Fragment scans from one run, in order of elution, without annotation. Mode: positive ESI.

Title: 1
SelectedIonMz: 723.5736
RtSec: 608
mz, Relative
721.468, 30
720.500, 11
720.466, 12
600.497, 12
551.498, 11
506.545, 10
406.300, 12
405.300, 39
387.220, 13
382.306, 12
381.287, 35
380.285, 276
379.280, 999
378.272, 21
377.263, 58
369.286, 22
369.203, 18
368.284, 169
367.281, 565
365.182, 27
364.185, 11
363.254, 18
363.186, 12
346.225, 17
339.285, 18
255.066, 12
184.072, 17

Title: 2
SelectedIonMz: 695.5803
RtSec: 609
mz, Relative
694.046, 17
693.565, 33
693.492, 28
693.458, 12
383.279, 24
383.097, 13
381.285, 19
380.282, 171
379.282, 645
378.269, 26
377.265, 87
376.314, 41
375.206, 13
369.212, 27
368.283, 13
367.281, 34
348.259, 16
341.293, 36
340.287, 172
339.286, 999
339.243, 24
337.267, 14
296.982, 14
287.060, 12
252.742, 12
226.051, 12
184.072, 14
147.078, 15

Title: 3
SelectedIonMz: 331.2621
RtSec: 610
mz, Relative
331.258, 999
329.238, 132
313.247, 86
312.295, 101
309.098, 132
285.239, 95
272.250, 124
268.850, 92
265.246, 78
259.135, 104
247.168, 155
233.161, 127
223.154, 98
207.135, 127
201.125, 130
195.134, 86
179.180, 81
168.034, 81
167.116, 95
161.140, 83
157.111, 107
153.082, 89
149.098, 86
147.082, 104
107.085, 107
105.067, 81
97.107, 112
95.083, 89

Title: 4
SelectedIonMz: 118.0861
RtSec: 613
mz, Relative
118.086, 999
85.944, 52

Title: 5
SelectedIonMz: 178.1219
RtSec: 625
mz, Relative
178.120, 999
167.984, 124
134.067, 65
133.077, 59
122.068, 127
119.051, 271
91.054, 39

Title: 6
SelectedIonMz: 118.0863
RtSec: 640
mz, Relative
118.085, 999
117.959, 188
116.971, 46

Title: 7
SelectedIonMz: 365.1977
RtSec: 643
mz, Relative
365.198, 999
363.180, 149
363.096, 77
359.715, 65
276.155, 59
271.104, 55
217.030, 60
213.047, 65
205.041, 55
203.020, 72
199.023, 85
199.003, 97
197.037, 106
190.999, 85
189.008, 96
187.040, 52
185.048, 92
179.019, 112
175.994, 75
174.989, 193
170.997, 72
167.020, 94
167.001, 57
150.982, 79
145.013, 52
142.984, 57
141.065, 60
140.983, 72

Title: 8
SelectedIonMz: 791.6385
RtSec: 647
mz, Relative
789.621, 196
789.491, 18
788.616, 308
788.530, 33
787.654, 22
771.550, 22
607.541, 16
606.555, 24
605.556, 149
605.252, 17
603.538, 17
467.155, 17
409.326, 61
408.316, 255
407.314, 999
407.236, 24
406.322, 21
404.274, 15
403.271, 16
397.896, 20
373.351, 16
335.219, 16
302.225, 19
221.133, 19
186.071, 15
185.084, 20
184.073, 947
99.078, 25

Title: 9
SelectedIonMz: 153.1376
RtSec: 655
mz, Relative
153.138, 999
153.112, 90
153.089, 81
152.068, 170
151.982, 63

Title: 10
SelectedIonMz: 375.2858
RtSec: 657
mz, Relative
375.283, 999
373.322, 74
372.739, 60
357.273, 56
355.310, 77
355.178, 77
341.215, 74
340.779, 70
339.088, 67
335.210, 63
334.202, 116
331.251, 77
311.845, 77
292.827, 70
285.299, 81
280.851, 56
274.146, 113
269.068, 77
249.259, 81
222.154, 67
203.134, 74
203.011, 91
187.010, 120
176.995, 74
138.037, 120

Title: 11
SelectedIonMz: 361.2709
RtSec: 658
mz, Relative
361.270, 999
359.288, 44
359.205, 63
351.783, 87
342.299, 63
341.300, 46
339.218, 53
320.125, 85
318.921, 39
315.963, 46
302.998, 53
285.961, 66
280.193, 58
279.243, 95
271.224, 34
262.190, 68
240.166, 41
227.010, 51
200.070, 34
197.228, 49
189.130, 73
185.924, 73
163.074, 70
155.106, 78
154.938, 63
149.129, 46
126.091, 41
99.117, 73

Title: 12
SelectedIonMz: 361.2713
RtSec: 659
mz, Relative
361.271, 999
359.247, 91
339.735, 78
337.288, 36
323.335, 62
319.913, 62
297.968, 70
285.251, 49
276.904, 44
268.142, 96
263.246, 88
258.042, 52
255.080, 112
220.089, 75
184.065, 60
157.086, 73
155.104, 78
122.104, 88
121.033, 60

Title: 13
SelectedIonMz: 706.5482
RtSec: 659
mz, Relative
704.576, 98
704.509, 64
704.465, 86
703.587, 110
703.507, 123
703.452, 75
624.273, 54
583.237, 66
545.496, 418
544.494, 999
533.463, 63
529.505, 52
529.366, 61
527.478, 77
526.479, 395
508.466, 141
490.461, 93
423.207, 52
337.170, 54
318.300, 77
310.279, 52
300.297, 141
286.236, 54
282.277, 241
264.261, 161
254.285, 66
185.073, 90
184.074, 506

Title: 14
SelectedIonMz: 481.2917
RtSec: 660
mz, Relative
481.293, 999
479.335, 45
479.295, 47
479.167, 44
464.359, 58
461.377, 45
449.686, 63
435.301, 61
425.189, 44
407.923, 45
395.884, 58
377.977, 59
364.294, 49
354.927, 49
341.307, 73
324.275, 47
311.293, 52
294.157, 47
293.174, 42
284.100, 54
279.176, 59
235.125, 51
223.068, 45
208.173, 54
184.865, 54
183.037, 42
150.073, 42
138.036, 47

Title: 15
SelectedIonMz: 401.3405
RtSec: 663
mz, Relative
401.344, 999
399.307, 142
399.148, 80
384.335, 99
383.329, 92
347.218, 117
341.281, 77
341.136, 62
327.196, 65
243.106, 80
236.925, 71
223.820, 65
221.046, 86
216.180, 83
214.162, 65
211.152, 83
189.126, 65
185.007, 62
171.136, 102
171.008, 74
169.087, 80
163.147, 74
162.104, 65
147.114, 111
146.104, 77
128.062, 96
126.077, 77
119.948, 74

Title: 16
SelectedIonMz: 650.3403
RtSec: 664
mz, Relative
650.340, 999
647.379, 139
569.308, 188
536.509, 167
399.045, 104
381.027, 144
366.135, 580
321.003, 127
316.998, 141
299.003, 110
297.010, 185
291.002, 133
282.278, 118
280.999, 323
278.997, 170
265.271, 113
264.269, 557
255.002, 191
252.267, 205
236.988, 141
230.937, 98
205.093, 124
204.083, 162
196.071, 110
186.076, 552
168.064, 234
144.063, 225
126.055, 364

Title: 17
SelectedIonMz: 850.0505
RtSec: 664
mz, Relative
850.043, 480
847.904, 62
846.620, 76
810.112, 49
809.003, 68
808.003, 999
746.179, 48
723.518, 40
675.974, 137
656.356, 38
652.352, 45
651.333, 57
626.411, 40
618.879, 46
563.964, 38
491.336, 44
431.283, 37
381.031, 37
379.038, 41
355.263, 45
337.947, 44
300.331, 40
255.180, 48
204.086, 62
186.077, 66
184.077, 118
159.082, 40
126.059, 58

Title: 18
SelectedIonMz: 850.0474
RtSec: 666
mz, Relative
850.057, 308
846.701, 44
846.510, 44
833.469, 48
809.003, 166
808.899, 47
808.003, 999
807.581, 52
693.994, 69
675.986, 81
645.500, 45
582.233, 45
577.516, 55
553.403, 49
455.309, 44
436.318, 65
435.300, 106
431.948, 41
414.284, 111
248.913, 43
234.145, 44
204.082, 80
184.072, 179
184.054, 55
144.065, 47
138.052, 52
111.114, 54
109.102, 41

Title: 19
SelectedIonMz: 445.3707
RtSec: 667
mz, Relative
445.365, 241
443.312, 193
429.367, 357
428.509, 71
428.366, 607
427.356, 999
414.692, 75
401.256, 113
396.805, 82
370.260, 77
369.227, 73
363.760, 69
357.197, 82
331.261, 77
323.683, 75
321.243, 71
205.121, 126
185.135, 77
177.128, 75
165.091, 740
163.117, 66
163.014, 95
149.136, 82
137.064, 80
136.093, 95
122.075, 66
119.083, 91
93.072, 73

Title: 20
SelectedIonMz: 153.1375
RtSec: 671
mz, Relative
153.139, 999
140.978, 37
135.089, 46
133.973, 37

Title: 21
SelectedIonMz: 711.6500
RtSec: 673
mz, Relative
709.491, 129
709.374, 39
708.602, 42
708.460, 79
674.480, 43
664.459, 42
576.479, 32
573.504, 39
563.969, 48
464.379, 36
430.723, 39
426.834, 31
407.356, 48
382.302, 34
380.289, 73
373.225, 32
368.318, 248
367.439, 33
367.318, 999
355.261, 46
345.282, 41
291.168, 32
243.205, 34
215.952, 32
184.077, 83
140.082, 43
122.105, 39
97.099, 49

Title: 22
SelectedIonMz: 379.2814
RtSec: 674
mz, Relative
379.281, 999
377.268, 357
377.138, 9
368.427, 9
359.168, 10
354.373, 10
351.279, 14
339.158, 11
338.325, 19
337.956, 13
337.311, 91
335.946, 11
295.686, 16
293.122, 17
255.042, 14
251.195, 17
225.101, 21
198.119, 19
191.058, 12
187.077, 18
146.050, 16
145.090, 12
129.859, 10
116.058, 12
115.846, 10

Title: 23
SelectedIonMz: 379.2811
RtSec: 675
mz, Relative
379.280, 999
377.323, 31
377.261, 599
377.192, 34
377.146, 18
377.124, 15
366.850, 28
361.297, 31
361.234, 44
341.282, 18
338.300, 23
337.303, 125
331.281, 22
321.244, 25
257.036, 27
218.954, 28
189.157, 29
125.090, 28
115.947, 24
113.100, 44
99.119, 23

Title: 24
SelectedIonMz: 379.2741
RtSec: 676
mz, Relative
377.268, 999
377.193, 149
354.012, 102
341.174, 89
339.181, 98
338.311, 111
331.874, 115
327.248, 59
321.233, 162
277.178, 128
259.856, 140
247.055, 85
245.975, 89
227.029, 102
217.083, 102
214.118, 55
206.973, 85
145.017, 149
144.963, 59

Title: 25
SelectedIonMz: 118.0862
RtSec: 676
mz, Relative
118.086, 999
117.959, 198
117.075, 62
117.025, 163

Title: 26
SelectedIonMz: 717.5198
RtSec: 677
mz, Relative
717.515, 999
715.561, 55
715.498, 155
714.582, 74
682.521, 45
675.478, 70
674.464, 136
637.531, 45
616.293, 43
594.498, 82
583.452, 45
577.496, 112
576.494, 329
571.449, 38
555.526, 45
478.369, 39
433.219, 41
420.728, 38
313.285, 63
299.212, 46
296.908, 38
264.261, 45
212.992, 38
184.071, 229
177.126, 43
162.905, 42
140.066, 54
106.070, 61

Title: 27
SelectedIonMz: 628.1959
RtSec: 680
mz, Relative
447.116, 92
446.116, 81
445.122, 174
373.100, 159
372.098, 290
371.100, 999
360.027, 96
359.026, 90
358.065, 47
357.067, 132
356.070, 217
355.070, 504
342.023, 59
300.067, 69
299.061, 259
297.080, 128
287.007, 50
286.016, 50
285.009, 180
281.048, 156
266.995, 140
241.070, 45
225.042, 334
224.064, 123
223.063, 572
207.033, 90
167.056, 97
149.044, 46

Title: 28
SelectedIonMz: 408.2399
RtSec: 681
mz, Relative
406.326, 88
385.222, 406
370.205, 93
369.211, 451
368.214, 315
368.154, 111
367.213, 999
311.134, 93
288.221, 98
283.122, 124
261.117, 126
245.053, 101
237.116, 108
213.026, 108
205.016, 136
203.023, 111
201.024, 116
199.025, 247
198.996, 371
195.066, 96
179.011, 98
174.991, 119
173.011, 144
170.995, 197
169.039, 91
160.017, 86
154.021, 86
142.999, 124

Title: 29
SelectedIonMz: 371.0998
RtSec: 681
mz, Relative
369.416, 128
369.336, 167
369.272, 144
369.159, 97
360.717, 109
358.063, 105
356.074, 397
356.040, 120
355.319, 124
355.261, 190
355.067, 999
353.204, 113
321.222, 120
297.314, 109
287.008, 128
285.009, 381
267.002, 179
257.062, 97
203.184, 214
200.997, 101
184.885, 109
183.064, 124
167.055, 163
132.997, 132
121.066, 136
109.071, 113
91.057, 198
87.044, 101

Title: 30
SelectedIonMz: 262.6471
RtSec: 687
mz, Relative
261.132, 999
255.034, 93
247.242, 98
239.025, 88
234.016, 116
232.083, 51
228.900, 116
225.022, 93
205.878, 125
200.997, 84
175.061, 112
164.984, 112
164.003, 149
161.007, 84
155.807, 65
153.126, 98
149.059, 93
145.011, 107
95.050, 84

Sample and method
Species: Mus musculus
Mass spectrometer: maXis
Preparation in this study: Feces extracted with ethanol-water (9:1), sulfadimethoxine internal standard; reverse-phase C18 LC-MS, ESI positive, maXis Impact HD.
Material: feces
Health: NASH, obesity
Antibiotics: none
Treatment: high-fat diet
Time: 6 months
Method: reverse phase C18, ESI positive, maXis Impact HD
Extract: ethanol-water (9:1)
Strain: C57Bl/6
Genotype: wild type
Dataset: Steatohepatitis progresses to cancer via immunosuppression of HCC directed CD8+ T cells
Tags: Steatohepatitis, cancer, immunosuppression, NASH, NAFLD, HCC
